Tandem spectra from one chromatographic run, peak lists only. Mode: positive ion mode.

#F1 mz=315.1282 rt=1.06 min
very strong (over 50%): 149.0598
strong (20 to 50%): 105.0332
medium (5 to 20%): 106.0396, 150.0635, 157.0790
weak (up to 5%): 124.0457, 149.0096, 153.0664, 177.0872, 181.0885, 183.0981, 195.0455, 222.0569, 243.9993, 253.0947, 281.1529, 295.0620, 298.1538

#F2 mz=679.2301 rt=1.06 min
very strong (over 50%): 365.1341
strong (20 to 50%): 337.1025, 366.1379
medium (5 to 20%): 338.1071, 462.5590
weak (up to 5%): 132.9876, 143.1145, 232.9839, 237.0649, 265.1754, 296.1455, 326.9932, 339.1087, 340.1040, 365.0614, 368.9521, 531.5942, 587.3054

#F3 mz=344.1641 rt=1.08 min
very strong (over 50%): 105.0329, 163.0744
strong (20 to 50%): 164.0766
medium (5 to 20%): 106.0373, 149.0566, 183.0958, 196.0073, 205.0966
weak (up to 5%): 141.0881, 165.0870, 171.1141, 207.8289, 241.0455, 247.8558, 287.0472, 303.0725, 315.0851, 342.1748

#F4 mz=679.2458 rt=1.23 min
very strong (over 50%): 337.1034, 365.1354
strong (20 to 50%): 366.1370
medium (5 to 20%): 249.0027, 338.1066, 339.1016, 367.1390, 367.9064, 441.4933
weak (up to 5%): 197.0078, 205.1010, 210.8955, 267.1604, 292.9211, 316.1306, 339.1512, 383.1008, 408.0237

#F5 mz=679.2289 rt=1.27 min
very strong (over 50%): 365.1338
strong (20 to 50%): 337.1033, 366.1390
medium (5 to 20%): 149.0614, 173.0073, 244.0923, 333.2059, 338.1055, 368.1429, 531.0669, 618.0710
weak (up to 5%): 163.0759, 369.1277, 427.1825, 459.1188, 481.4680, 522.6066, 569.9789

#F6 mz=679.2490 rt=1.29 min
very strong (over 50%): 365.1349
strong (20 to 50%): 337.1030, 366.1420
medium (5 to 20%): 338.1061, 339.1113, 367.1371
weak (up to 5%): 243.0312, 290.8898, 328.9229, 338.2438, 340.1222, 340.9550, 343.1464, 379.0638, 458.9868, 482.4544

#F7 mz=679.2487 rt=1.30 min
very strong (over 50%): 337.1018, 365.1354
strong (20 to 50%): 366.1349
medium (5 to 20%): 199.0670, 320.9456, 338.1048, 339.1098, 367.1413
weak (up to 5%): 132.0972, 204.9841, 263.0913, 291.0425, 297.0631, 301.0616, 315.0499, 367.0870, 423.0670, 626.9004

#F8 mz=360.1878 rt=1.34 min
very strong (over 50%): 163.0743
strong (20 to 50%): 105.0325
medium (5 to 20%): 164.0770, 177.0861, 183.0979, 296.9638, 301.1548
weak (up to 5%): 140.0463, 143.1121, 165.0878, 199.0672, 200.0528, 271.1069, 315.0817, 321.1060, 331.2202, 343.0987, 358.1601

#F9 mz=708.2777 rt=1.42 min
very strong (over 50%): 365.1350
medium (5 to 20%): 232.0199, 252.9494, 296.0191, 343.0510, 366.1407, 367.1383, 548.9787
weak (up to 5%): 266.9526, 283.1936, 364.9535, 405.1057, 437.0809, 488.9042, 506.0378, 569.5808

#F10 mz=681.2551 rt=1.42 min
very strong (over 50%): 365.1344
strong (20 to 50%): 337.1039, 366.1375
medium (5 to 20%): 338.1050, 367.1370
weak (up to 5%): 171.0570, 224.0672, 243.1027, 260.0433, 286.1959, 315.9576, 336.6955, 339.1086, 361.0444, 388.1249, 541.0282, 558.9315, 596.2432

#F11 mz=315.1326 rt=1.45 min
very strong (over 50%): 149.0592
strong (20 to 50%): 105.0335, 150.0612
medium (5 to 20%): 106.0354, 123.0425, 149.1003, 169.2002, 208.0297
weak (up to 5%): 107.0421, 122.0609, 183.0993, 185.0616, 186.0853, 237.0190, 256.2515, 293.8951

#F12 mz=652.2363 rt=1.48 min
very strong (over 50%): 337.1039
strong (20 to 50%): 338.1052
medium (5 to 20%): 228.9803, 241.0116, 305.9626, 307.1880, 339.1171, 475.9916, 581.7153
weak (up to 5%): 179.0689, 244.9754, 272.0735, 288.6901, 292.0847, 310.1184, 337.0545, 458.0291, 482.9700

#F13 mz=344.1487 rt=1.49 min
very strong (over 50%): 105.0328, 163.0741
medium (5 to 20%): 106.0359, 164.0762, 181.0494, 183.0959, 184.1025
weak (up to 5%): 162.8044, 165.0800, 185.1157, 192.0997, 201.0185, 271.1724, 309.1704, 342.2007

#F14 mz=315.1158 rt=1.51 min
very strong (over 50%): 105.0330, 149.0586
medium (5 to 20%): 97.0672, 106.0368, 143.1049, 148.9498, 149.1367, 150.0613, 209.0632, 213.0055, 234.0958, 239.9849, 242.0745, 249.0938, 255.1198, 269.0648, 290.9475, 307.1461

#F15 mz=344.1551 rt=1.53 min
very strong (over 50%): 105.0330, 163.0739
strong (20 to 50%): 164.0766
medium (5 to 20%): 106.0367, 165.0817, 183.0997
weak (up to 5%): 132.0994, 141.0881, 147.0440, 152.0571, 163.1191, 164.0217, 175.1189, 220.0557, 245.1900, 249.0372, 251.1123, 313.0838

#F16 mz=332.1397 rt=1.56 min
very strong (over 50%): 149.0585
strong (20 to 50%): 105.0328
medium (5 to 20%): 150.0612, 151.0625
weak (up to 5%): 90.9289, 106.0349, 133.0816, 137.1348, 145.0139, 151.0928, 181.0845, 201.0849, 215.0240, 275.0791, 282.1707, 287.0642, 295.1815, 297.0564

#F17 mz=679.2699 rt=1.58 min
very strong (over 50%): 365.1344
strong (20 to 50%): 337.1042, 366.1365
medium (5 to 20%): 338.1060
weak (up to 5%): 339.1201

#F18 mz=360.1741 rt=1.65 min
very strong (over 50%): 163.0745
strong (20 to 50%): 105.0330, 164.0779
weak (up to 5%): 140.0478, 181.0465, 199.0589

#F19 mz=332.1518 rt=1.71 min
very strong (over 50%): 149.0591
strong (20 to 50%): 105.0330
medium (5 to 20%): 150.0628
weak (up to 5%): 95.0622, 106.0362, 128.9651, 158.9740, 223.1219, 235.0047, 238.0702, 284.0374, 286.1119, 293.0201

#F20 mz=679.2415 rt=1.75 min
very strong (over 50%): 365.1342
strong (20 to 50%): 337.1002, 366.1344
medium (5 to 20%): 338.1107, 367.1387
weak (up to 5%): 248.9935, 358.9961, 388.1210, 391.1074

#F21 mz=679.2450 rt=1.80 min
very strong (over 50%): 337.1046, 365.1342
medium (5 to 20%): 338.1065, 366.1384
weak (up to 5%): 151.0634, 165.0903, 180.1160, 309.0270, 367.1403

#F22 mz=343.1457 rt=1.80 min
very strong (over 50%): 105.0329, 163.0752
medium (5 to 20%): 106.8550, 164.0780, 181.0492, 196.0965
weak (up to 5%): 106.0408, 111.0425, 123.0436, 140.0440, 183.0898, 193.0452, 193.0819, 233.1022, 265.0880, 285.1709, 301.1393, 310.1079

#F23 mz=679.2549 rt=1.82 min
very strong (over 50%): 365.1346
strong (20 to 50%): 337.1030, 366.1377
medium (5 to 20%): 338.1102
weak (up to 5%): 164.9908, 256.0162, 284.0239, 365.0787, 367.1383

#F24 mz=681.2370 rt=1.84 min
very strong (over 50%): 365.1337
strong (20 to 50%): 337.1020, 338.1056, 366.1368
medium (5 to 20%): 340.1040, 367.1392
weak (up to 5%): 101.0702, 154.0544, 243.0964, 257.1339, 286.0748, 291.0865, 320.9351, 349.9862, 403.0474, 522.1161, 588.1683, 601.2587

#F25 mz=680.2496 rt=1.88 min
very strong (over 50%): 337.1037, 365.1349
strong (20 to 50%): 366.1393
medium (5 to 20%): 338.1069, 367.1468
weak (up to 5%): 339.1070

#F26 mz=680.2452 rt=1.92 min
very strong (over 50%): 337.1035, 365.1347
strong (20 to 50%): 366.1360
medium (5 to 20%): 338.1085
weak (up to 5%): 291.0879, 337.1552, 339.1197, 365.0910, 367.1379

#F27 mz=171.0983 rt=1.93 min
very strong (over 50%): 141.0551, 171.0986
strong (20 to 50%): 169.0497
medium (5 to 20%): 109.0254, 109.0653, 110.9734, 111.0086, 120.0420, 125.0962, 126.0303, 129.0869, 130.0048, 131.9533, 142.0564, 143.0598, 151.0744, 155.0733, 169.0849

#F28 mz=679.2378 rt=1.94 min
very strong (over 50%): 337.1039, 365.1336
strong (20 to 50%): 366.1390
medium (5 to 20%): 338.1056, 367.1404
weak (up to 5%): 105.0358, 112.0862, 174.9637, 283.0597, 296.9638, 333.0282, 333.1371

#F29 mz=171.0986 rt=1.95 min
very strong (over 50%): 171.0987
strong (20 to 50%): 141.0541, 169.0490
medium (5 to 20%): 109.0281
weak (up to 5%): 91.0541, 94.0376, 97.0692, 109.0624, 111.0068, 111.0404, 124.0436, 125.0976, 127.0508, 148.0583, 151.0768, 153.0861, 155.0253, 155.0653

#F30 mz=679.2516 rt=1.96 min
very strong (over 50%): 337.1024, 365.1351
strong (20 to 50%): 366.1355
medium (5 to 20%): 338.1036, 366.1736, 367.1425
weak (up to 5%): 157.0621, 216.8881, 229.0737, 276.1254, 294.3556, 325.0979, 336.0902, 339.1112, 363.1478, 377.1543, 444.7077, 498.6587

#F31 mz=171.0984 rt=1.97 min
very strong (over 50%): 171.0985
strong (20 to 50%): 169.0479
medium (5 to 20%): 141.0539, 155.1082
weak (up to 5%): 99.0438, 108.0276, 109.0270, 110.0309, 111.0070, 113.0967, 121.0494, 126.0358, 129.0369, 131.1621, 132.0049, 146.0357, 151.0513, 153.0911

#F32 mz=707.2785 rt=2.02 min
very strong (over 50%): 365.1353
strong (20 to 50%): 366.1371
medium (5 to 20%): 127.0397, 289.0700, 291.0821, 367.1365, 409.0965, 579.1538
weak (up to 5%): 123.0439, 130.0647, 187.0386, 201.0638, 243.0920, 359.0752, 421.1163, 430.1219, 512.4850, 605.6251

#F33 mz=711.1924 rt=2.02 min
very strong (over 50%): 365.1344
strong (20 to 50%): 289.0668, 291.0852, 366.1356
medium (5 to 20%): 127.0363, 137.0231, 139.0359, 185.0783, 258.0521, 275.0527, 292.0826, 367.1401, 423.1276, 425.1349, 427.1043, 559.1349, 579.1456, 580.1498

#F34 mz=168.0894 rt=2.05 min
very strong (over 50%): 149.1161
strong (20 to 50%): 117.0897, 131.1058, 150.1200, 168.0901
medium (5 to 20%): 109.0288, 109.0625, 111.0064, 111.0425, 112.0125, 120.0355, 123.1131, 125.0583, 126.0286, 141.0531, 149.9666, 151.0749, 153.0910

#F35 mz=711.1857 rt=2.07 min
very strong (over 50%): 365.1354
strong (20 to 50%): 185.0826, 289.0716, 291.0886, 366.1375
medium (5 to 20%): 137.0580, 151.0366, 163.0385, 201.0569, 247.0590, 367.1434, 397.1468, 409.0904, 421.1153, 427.1082, 559.1446, 579.1467, 592.1337

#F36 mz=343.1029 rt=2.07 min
very strong (over 50%): 105.0326, 163.0745
medium (5 to 20%): 91.0541, 127.0396, 129.0734, 147.0441, 164.0790, 165.0567, 171.1023, 181.0495, 185.1104, 186.0746, 193.0482, 311.0611
weak (up to 5%): 105.0562, 122.0368, 134.0467, 162.0671

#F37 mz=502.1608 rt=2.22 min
very strong (over 50%): 502.1585
medium (5 to 20%): 105.0325, 122.0787, 147.0416, 167.0889, 181.0511, 195.0705, 257.1002, 261.0689, 293.0846, 300.0139, 340.1626, 347.0874, 379.1027, 411.0857, 422.4825, 437.1555, 466.2221

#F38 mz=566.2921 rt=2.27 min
very strong (over 50%): 251.1252
strong (20 to 50%): 566.2864
medium (5 to 20%): 139.0927, 151.0365, 181.0510, 187.0738, 231.2210, 240.9745, 252.1295, 281.0410, 284.2617, 303.0796, 309.1249, 337.1054, 348.1067, 365.1353, 385.1637, 531.7637

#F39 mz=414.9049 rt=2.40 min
very strong (over 50%): 414.9061
strong (20 to 50%): 129.1004
medium (5 to 20%): 109.0653, 130.1054, 148.0588, 157.0995, 186.1270, 207.0445, 214.0835, 243.0283, 243.1399, 247.1304, 268.1089, 270.1769, 282.2047, 313.1016, 413.1384, 413.2088

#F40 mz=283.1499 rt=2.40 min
very strong (over 50%): 283.1511
strong (20 to 50%): 281.1339
medium (5 to 20%): 125.0940, 125.1376, 147.0778, 154.0914, 173.1592, 179.1035, 232.0835, 247.2335, 265.1396
weak (up to 5%): 120.0812, 149.0579, 167.0298, 181.0297, 210.0419, 223.1357, 276.9320

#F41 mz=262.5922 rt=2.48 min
very strong (over 50%): 251.0839
strong (20 to 50%): 98.9754, 105.0698, 111.0435, 115.0545, 131.0817, 147.0809, 157.1045, 175.0769, 193.0878, 196.0938, 199.1116, 225.1070, 243.1232, 247.1296, 252.0796, 260.0843
medium (5 to 20%): 184.0569

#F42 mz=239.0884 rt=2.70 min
very strong (over 50%): 239.0880
medium (5 to 20%): 120.0813, 189.0890, 192.0996, 219.0992
weak (up to 5%): 115.0578, 117.0721, 121.0971, 128.0616, 137.0580, 144.0579, 155.0579, 157.0629, 173.1304, 177.1004, 190.0926, 220.1000, 237.1045

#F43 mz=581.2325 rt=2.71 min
very strong (over 50%): 365.1345
strong (20 to 50%): 366.1358
medium (5 to 20%): 167.0697, 233.1175, 239.0860, 241.1445, 249.1143, 265.1418, 267.1611, 323.1418, 337.1047, 338.1207, 343.7178, 348.1180, 367.1389, 417.1507, 421.0945, 579.2051

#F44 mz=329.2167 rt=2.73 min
very strong (over 50%): 149.0583, 329.2180
medium (5 to 20%): 105.0328, 175.1185, 251.1637, 253.0844, 267.1594, 327.2146
weak (up to 5%): 155.1107, 158.0884, 169.0633, 213.0840, 235.0694, 237.0877, 277.1201, 286.1119, 295.1310, 312.1928

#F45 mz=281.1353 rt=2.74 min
very strong (over 50%): 281.1352
medium (5 to 20%): 105.0298, 105.0705, 121.0297, 123.1154, 133.0656, 162.0596, 170.0626, 190.0826, 201.0863, 209.0864, 217.1195, 239.0928, 241.0844, 263.1625, 265.1384, 267.0989, 279.0935

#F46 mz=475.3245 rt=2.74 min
very strong (over 50%): 475.3241
medium (5 to 20%): 106.0387, 113.0671, 151.0709, 173.0782, 191.0871, 213.1102, 261.1378, 265.0964, 267.1487, 299.1298, 311.1292, 315.1807, 328.0584, 382.1477, 394.1171, 443.2458, 457.3149

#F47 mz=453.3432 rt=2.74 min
very strong (over 50%): 181.0490, 227.0904, 453.3425
strong (20 to 50%): 209.0794, 435.3305
medium (5 to 20%): 114.0891, 138.0607, 140.0517, 148.0124, 182.0475, 199.0611, 211.0847, 226.1194, 227.1692, 228.0894, 340.2601, 361.0920, 403.2672

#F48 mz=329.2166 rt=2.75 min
very strong (over 50%): 329.2182
strong (20 to 50%): 149.0586
medium (5 to 20%): 105.0335, 155.1058, 158.0953, 312.1898, 327.0817
weak (up to 5%): 109.0993, 165.0904, 175.1194, 179.0849, 209.0806, 211.0729, 251.1734, 263.0979, 264.0533, 269.1901, 327.2110

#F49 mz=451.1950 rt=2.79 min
very strong (over 50%): 347.1483, 421.1848
strong (20 to 50%): 151.0384, 155.0691, 167.0673, 191.0872, 229.1086, 329.1375, 348.1534
medium (5 to 20%): 129.0689, 147.0434, 181.0909, 208.0880, 223.1099, 237.0506, 240.0824, 346.1419, 422.1863

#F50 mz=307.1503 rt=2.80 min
very strong (over 50%): 307.1509
strong (20 to 50%): 181.0480
medium (5 to 20%): 103.0526, 110.9734, 111.0090, 123.0117, 128.9876, 151.0757, 153.0566, 159.1144, 182.0509, 232.0653, 246.1094, 251.1269, 269.1823, 281.0897, 289.1341, 305.1300

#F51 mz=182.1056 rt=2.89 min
very strong (over 50%): 163.1323
strong (20 to 50%): 182.1050
medium (5 to 20%): 107.0693, 164.1361

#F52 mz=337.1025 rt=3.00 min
very strong (over 50%): 337.1032
medium (5 to 20%): 145.0834, 301.1590, 335.1794
weak (up to 5%): 102.0419, 125.0953, 155.0356, 155.0974, 163.0794, 181.0538, 183.0710, 185.1196, 204.0886, 215.0211, 216.9788, 265.0363, 320.0667, 335.1104

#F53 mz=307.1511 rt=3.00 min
very strong (over 50%): 307.1501
medium (5 to 20%): 98.9726, 105.0542, 139.0553, 155.0628, 167.0709, 202.0764, 205.1247, 211.0711, 217.0813, 225.0901, 237.1231, 278.1177, 289.1430, 290.7069, 291.0988, 305.1373, 305.1722

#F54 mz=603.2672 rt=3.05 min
very strong (over 50%): 415.1638
strong (20 to 50%): 227.0582, 245.0686, 416.1649
medium (5 to 20%): 209.0480, 263.0792
weak (up to 5%): 181.0500, 209.0814, 246.0695, 265.1387, 433.1754

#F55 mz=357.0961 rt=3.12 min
very strong (over 50%): 163.0744
strong (20 to 50%): 105.0330
medium (5 to 20%): 123.0448, 125.0554, 135.0537, 137.0584, 205.0465, 207.0875, 233.1509, 247.0590, 247.1273, 260.0818, 279.6916, 305.1774, 319.0858, 355.2267, 355.2812, 357.0982

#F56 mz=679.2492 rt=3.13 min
very strong (over 50%): 365.1338
strong (20 to 50%): 337.1031, 366.1380
medium (5 to 20%): 179.1061, 181.0473, 182.0534, 199.0614, 319.1151, 335.1844, 338.1088, 340.2103, 343.0937, 351.1796, 367.1381, 367.2080, 677.2565
weak (up to 5%): 349.1647, 365.1930

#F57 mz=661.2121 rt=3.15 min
very strong (over 50%): 181.0487
strong (20 to 50%): 151.0400, 177.0522, 182.0527, 199.0569, 319.1154, 343.0991
medium (5 to 20%): 137.0625, 149.0619, 209.0818, 249.0999, 273.1111, 301.1048, 325.0833, 337.1004, 344.0987, 347.1455, 365.1350

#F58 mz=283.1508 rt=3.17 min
very strong (over 50%): 283.1504
medium (5 to 20%): 109.0583, 119.0818, 124.0856, 127.0373, 131.0504, 141.0881, 147.1235, 165.0690, 175.1478, 196.0518, 197.1195, 238.0945, 239.1632, 253.0870, 263.0719, 265.0232, 281.1288

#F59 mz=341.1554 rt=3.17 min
very strong (over 50%): 163.0747
strong (20 to 50%): 105.0333, 339.1724
medium (5 to 20%): 116.0588, 120.9957, 137.0952, 147.0295, 150.0656, 155.0717, 164.0765, 179.1087, 183.1382, 202.0712, 267.1577, 305.1736, 307.1539, 339.2104, 341.1584

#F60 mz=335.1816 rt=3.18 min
very strong (over 50%): 335.1820
strong (20 to 50%): 149.0582
medium (5 to 20%): 119.0898, 131.0778, 150.0615, 150.0827, 162.1329, 167.0606, 175.0768, 183.1006, 185.1238, 189.1106, 216.0631, 216.1479, 243.0654, 273.1797, 289.0673, 308.1016

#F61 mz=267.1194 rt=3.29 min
very strong (over 50%): 267.1202
medium (5 to 20%): 105.0699, 146.1030, 161.0952, 174.1023, 177.1268, 209.1126, 231.1377, 233.1509, 245.0444, 249.1550, 265.1405
weak (up to 5%): 97.0692, 139.0412, 149.1005, 152.0793, 175.0927, 222.1607

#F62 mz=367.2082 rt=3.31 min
very strong (over 50%): 365.1350, 367.2076
strong (20 to 50%): 251.1248, 365.1900
medium (5 to 20%): 189.0861, 291.1564, 309.1674
weak (up to 5%): 168.0785, 183.0966, 195.0956, 223.0848, 237.1538, 252.1246, 293.1334, 310.1678, 325.1445, 341.1388, 349.0868

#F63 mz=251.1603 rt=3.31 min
very strong (over 50%): 251.1614
medium (5 to 20%): 95.0854, 115.0523, 117.0613, 121.0899, 128.0590, 145.0595, 151.1099, 155.0084, 175.1111, 185.1347, 191.1008, 194.1221, 197.0191, 228.0488, 233.1145, 241.0611, 249.1473

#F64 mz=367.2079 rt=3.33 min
very strong (over 50%): 365.1352
strong (20 to 50%): 251.1264, 367.2071
medium (5 to 20%): 234.1160, 309.1678, 349.2041, 365.1933
weak (up to 5%): 109.0653, 183.0980, 205.1266, 243.0987, 252.1315, 291.1548, 293.1439

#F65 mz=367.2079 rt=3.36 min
very strong (over 50%): 365.1343, 367.2074
medium (5 to 20%): 155.1074, 243.0995, 251.1243, 309.1650, 365.1926
weak (up to 5%): 223.0893, 310.1670, 337.0971

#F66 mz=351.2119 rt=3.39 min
very strong (over 50%): 351.2128
medium (5 to 20%): 235.0946, 307.1440, 333.2001, 349.1872
weak (up to 5%): 93.0707, 114.0925, 141.0905, 148.0849, 152.1012, 155.0701, 191.0622, 223.0653, 233.0900, 247.1644, 263.1655, 289.2240, 315.1577

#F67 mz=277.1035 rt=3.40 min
very strong (over 50%): 277.1030
medium (5 to 20%): 111.0793, 169.0995, 241.1846, 243.0500, 243.1709, 275.2572
weak (up to 5%): 149.0252, 149.0907, 165.0853, 187.0603, 187.1564, 191.0513, 215.1349, 217.0328, 225.1369, 239.2003, 258.0977

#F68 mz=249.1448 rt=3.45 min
very strong (over 50%): 249.1457
medium (5 to 20%): 133.1000, 141.0717, 149.0979, 151.0836, 158.0728, 170.9738, 173.1330, 175.1090, 186.0610, 188.1441, 197.0079, 197.1335, 205.0639, 205.1436, 213.1507, 228.0937, 229.1579

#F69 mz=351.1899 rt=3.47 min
very strong (over 50%): 349.1978
strong (20 to 50%): 156.0497, 171.0619, 221.1151, 225.1090, 349.1314, 349.1623
medium (5 to 20%): 112.0125, 123.1087, 137.0673, 154.0617, 154.1215, 169.0477, 173.1277, 174.0734, 178.9998, 278.1700, 334.2084

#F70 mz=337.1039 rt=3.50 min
very strong (over 50%): 337.1035
strong (20 to 50%): 335.1830
medium (5 to 20%): 150.0633, 266.0569
weak (up to 5%): 109.1018, 149.0591, 176.0779, 177.0951, 183.0469, 187.0576, 205.1209, 213.0724, 217.1107, 225.1458, 233.1222, 267.1963, 283.1991, 288.1078

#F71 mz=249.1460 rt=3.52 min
very strong (over 50%): 249.1447
medium (5 to 20%): 115.0608, 121.0964, 125.0976, 141.0693, 144.0579, 147.1116, 151.0683, 163.1141, 166.0600, 193.1261, 215.0590, 216.0924, 233.1287, 233.2328
weak (up to 5%): 97.9881, 110.0747, 119.0833

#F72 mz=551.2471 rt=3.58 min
very strong (over 50%): 181.0489
strong (20 to 50%): 133.1004, 182.0516, 191.1455, 343.1004
medium (5 to 20%): 123.0415, 137.0947, 185.0806, 199.0614, 207.0979, 235.0896, 251.0683, 325.0891, 337.1053, 338.1173, 344.1082, 549.2536, 549.3047

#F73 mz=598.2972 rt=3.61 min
very strong (over 50%): 598.2999
strong (20 to 50%): 184.0730
medium (5 to 20%): 125.0008, 180.0869, 310.1924, 595.3484, 596.3483
weak (up to 5%): 97.0634, 185.0745, 201.1344, 211.1297, 254.1494, 288.1705, 335.1882, 344.6992, 365.1361, 374.2260, 416.2621

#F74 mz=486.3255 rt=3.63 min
very strong (over 50%): 486.3259
strong (20 to 50%): 483.2582
medium (5 to 20%): 125.0577, 137.0651, 141.1167, 147.1019, 157.0872, 173.1236, 181.0513, 217.1429, 263.1058, 286.1861, 401.1514, 451.2683, 453.2809, 460.1767, 469.3011, 483.2288

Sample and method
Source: Homo sapiens
Mass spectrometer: maXis
This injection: material: skin swab
Project: Topobiographical molecular analysis of human skin
MassIVE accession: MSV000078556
